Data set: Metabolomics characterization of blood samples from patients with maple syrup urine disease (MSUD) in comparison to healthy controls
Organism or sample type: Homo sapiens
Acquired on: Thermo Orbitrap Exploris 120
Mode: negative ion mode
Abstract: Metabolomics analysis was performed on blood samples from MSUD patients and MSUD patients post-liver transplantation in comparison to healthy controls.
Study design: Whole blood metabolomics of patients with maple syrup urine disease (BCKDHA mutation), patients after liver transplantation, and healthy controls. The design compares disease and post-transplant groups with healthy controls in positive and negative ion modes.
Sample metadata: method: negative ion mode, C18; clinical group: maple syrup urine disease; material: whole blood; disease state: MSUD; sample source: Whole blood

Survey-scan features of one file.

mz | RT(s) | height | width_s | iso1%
721.574 | 159 | 5.1e4 | 6 | -
359.296 | 159 | 3.1e5 | 3 | -
887.686 | 159 | 1.5e5 | 14 | -
441.395 | 159 | 1.1e5 | 4 | -
594.378 | 159 | 6.5e4 | 5 | -
453.395 | 159 | 5.5e4 | 2 | -
506.336 | 159 | 5.2e4 | 7 | -
718.599 | 159 | 9.6e4 | 8 | 55
91.067 | 160 | 1.4e5 | 11 | -
378.277 | 160 | 1.2e5 | 11 | -
794.548 | 160 | 1.0e5 | 7 | -
890.522 | 160 | 5.6e4 | 8 | 80
83.394 | 160 | 5.1e4 | 9 | -
90.955 | 160 | 3.3e5 | 4 | -
133.031 | 160 | 1.0e5 | 12 | -
441.250 | 160 | 7.3e4 | 4 | -
721.501 | 160 | 6.7e4 | 9 | -
782.534 | 160 | 6.6e4 | 10 | -
479.374 | 160 | 1.8e5 | 4 | -
901.598 | 160 | 1.4e5 | 11 | -
296.268 | 160 | 1.0e5 | 8 | -
888.689 | 160 | 8.5e4 | 9 | -
151.023 | 160 | 5.7e4 | 8 | -
271.255 | 160 | 5.4e4 | 4 | -
861.502 | 161 | 1.2e5 | 3 | 48
205.014 | 161 | 7.4e4 | 11 | -
807.585 | 161 | 6.5e4 | 8 | -
872.542 | 161 | 6.1e4 | 3 | -
777.592 | 161 | 5.8e4 | 7 | -
845.507 | 161 | 5.4e5 | 4 | 51
409.369 | 161 | 8.7e4 | 5 | -
455.338 | 161 | 6.7e4 | 3 | -
544.341 | 161 | 5.1e4 | 6 | -
821.566 | 161 | 3.2e5 | 13 | -
89.398 | 161 | 6.6e4 | 9 | -
112.052 | 161 | 6.3e4 | 5 | -
482.255 | 161 | 5.7e4 | 4 | -
900.595 | 161 | 2.5e5 | 10 | -
720.498 | 162 | 1.6e5 | 6 | -
795.551 | 162 | 8.0e4 | 12 | -
115.040 | 162 | 6.3e4 | 9 | -
174.002 | 162 | 6.2e4 | 8 | -
341.109 | 162 | 4.9e4 | 3 | -
90.955 | 162 | 3.6e5 | 6 | -
590.383 | 162 | 7.9e4 | 4 | -
480.378 | 162 | 7.0e4 | 5 | -
417.211 | 162 | 5.2e4 | 9 | -
185.118 | 162 | 5.0e4 | 9 | -
902.601 | 162 | 4.9e4 | 6 | -
165.041 | 162 | 1.4e5 | 4 | -
756.518 | 162 | 6.7e4 | 6 | -
778.577 | 162 | 5.4e5 | 21 | 51
449.312 | 162 | 2.0e5 | 12 | -
836.535 | 162 | 1.8e5 | 8 | 27
707.639 | 162 | 5.2e4 | 9 | -
490.375 | 163 | 5.0e4 | 2 | -
204.018 | 163 | 6.2e4 | 8 | -
884.529 | 163 | 5.0e4 | 6 | -
323.296 | 163 | 4.6e4 | 3 | -
295.264 | 163 | 4.9e5 | 7 | -
397.369 | 164 | 2.1e5 | 4 | 28
223.028 | 164 | 7.1e4 | 13 | -
217.050 | 164 | 6.3e4 | 8 | -
858.514 | 164 | 1.9e5 | 13 | -
802.560 | 164 | 1.5e5 | 7 | 62
591.390 | 164 | 9.1e4 | 4 | -
386.328 | 165 | 1.5e5 | 3 | -
597.485 | 165 | 7.6e4 | 4 | -
790.539 | 165 | 5.0e4 | 2 | -
793.580 | 165 | 3.5e5 | 11 | -
672.469 | 165 | 2.5e5 | 7 | -
571.469 | 165 | 9.0e4 | 4 | 44
847.627 | 165 | 5.2e5 | 18 | -
568.399 | 165 | 8.7e4 | 4 | -
874.580 | 165 | 6.9e4 | 4 | -
255.226 | 165 | 6.8e4 | 3 | -
863.565 | 165 | 4.7e4 | 4 | -
369.301 | 165 | 2.7e5 | 5 | 24
568.495 | 165 | 2.3e5 | 7 | 43
435.348 | 165 | 9.2e4 | 7 | -
554.479 | 165 | 8.9e4 | 3 | -
780.583 | 165 | 8.3e4 | 11 | -
618.414 | 165 | 6.0e4 | 4 | -
594.511 | 166 | 2.2e5 | 9 | -
772.513 | 166 | 2.2e5 | 8 | -
576.472 | 166 | 1.0e5 | 8 | -
795.501 | 166 | 5.1e4 | 9 | -
277.181 | 166 | 4.9e4 | 4 | -
466.330 | 166 | 1.1e5 | 5 | -
859.516 | 166 | 9.6e4 | 16 | -
580.494 | 166 | 7.5e4 | 4 | -
928.623 | 166 | 5.5e4 | 5 | -
778.557 | 166 | 7.1e4 | 3 | -
423.385 | 166 | 6.8e4 | 2 | -
844.660 | 166 | 5.6e4 | 4 | -
239.067 | 166 | 5.1e4 | 4 | -
239.129 | 166 | 4.7e4 | 1 | -
171.030 | 166 | 4.9e4 | 6 | -
105.017 | 167 | 7.1e5 | 3 | -
671.466 | 167 | 6.1e5 | 8 | -
